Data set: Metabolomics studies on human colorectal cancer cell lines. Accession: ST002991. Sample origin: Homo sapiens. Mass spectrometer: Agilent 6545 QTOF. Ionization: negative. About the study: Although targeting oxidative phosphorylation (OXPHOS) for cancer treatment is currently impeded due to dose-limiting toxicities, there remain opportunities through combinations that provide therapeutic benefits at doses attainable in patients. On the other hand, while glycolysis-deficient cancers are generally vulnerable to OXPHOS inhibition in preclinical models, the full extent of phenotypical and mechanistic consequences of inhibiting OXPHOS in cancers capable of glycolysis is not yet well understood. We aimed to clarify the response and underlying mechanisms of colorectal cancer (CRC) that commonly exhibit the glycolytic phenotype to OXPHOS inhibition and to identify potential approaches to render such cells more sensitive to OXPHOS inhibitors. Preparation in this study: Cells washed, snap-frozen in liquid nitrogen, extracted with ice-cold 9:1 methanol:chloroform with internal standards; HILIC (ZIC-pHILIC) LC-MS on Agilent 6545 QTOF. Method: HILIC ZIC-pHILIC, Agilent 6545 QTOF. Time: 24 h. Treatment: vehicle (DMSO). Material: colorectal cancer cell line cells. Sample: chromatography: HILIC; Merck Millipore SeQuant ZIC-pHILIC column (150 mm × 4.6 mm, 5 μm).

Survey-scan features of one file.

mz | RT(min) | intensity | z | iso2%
444.997 | 5.67 | 3.3e3 | - | -
191.016 | 5.67 | 2.0e3 | - | -
342.047 | 5.69 | 2.0e3 | - | -
281.003 | 5.71 | 2.3e3 | - | -
594.991 | 5.71 | 2.0e3 | - | -
237.143 | 5.72 | 2.3e3 | - | -
250.980 | 5.72 | 2.1e3 | - | -
171.066 | 5.75 | 2.7e3 | - | -
339.221 | 5.77 | 2.4e3 | - | -
560.899 | 5.84 | 4.1e3 | - | -
293.196 | 5.84 | 2.1e3 | - | -
418.099 | 5.85 | 3.5e3 | - | -
325.205 | 5.86 | 4.1e3 | - | -
164.035 | 5.87 | 2.8e3 | - | -
373.104 | 5.89 | 1.9e3 | - | -
257.083 | 5.90 | 2.5e3 | - | -
76.981 | 5.90 | 2.4e3 | - | -
98.956 | 5.91 | 2.5e3 | - | -
716.553 | 5.91 | 2.4e3 | - | -
342.048 | 5.91 | 2.3e3 | - | -
744.582 | 5.92 | 3.0e3 | - | -
342.026 | 5.93 | 4.0e3 | - | -
644.987 | 5.93 | 2.0e3 | - | -
471.966 | 5.94 | 3.2e3 | - | -
220.936 | 5.94 | 2.2e3 | - | -
603.985 | 5.95 | 2.2e3 | - | -
416.111 | 5.96 | 2.7e3 | - | -
433.067 | 5.96 | 2.0e3 | - | -
60.993 | 5.98 | 4.7e3 | - | -
354.074 | 5.98 | 2.3e3 | - | -
252.034 | 6.01 | 7.1e3 | - | -
342.047 | 6.01 | 2.2e3 | - | -
189.031 | 6.02 | 2.8e3 | - | -
562.899 | 6.03 | 2.2e3 | - | -
436.109 | 6.04 | 2.7e3 | - | -
394.998 | 6.07 | 3.3e3 | - | -
544.991 | 6.07 | 3.1e3 | - | -
149.995 | 6.09 | 1.9e3 | - | -
235.007 | 6.12 | 2.8e3 | - | -
352.098 | 6.13 | 6.4e3 | - | -
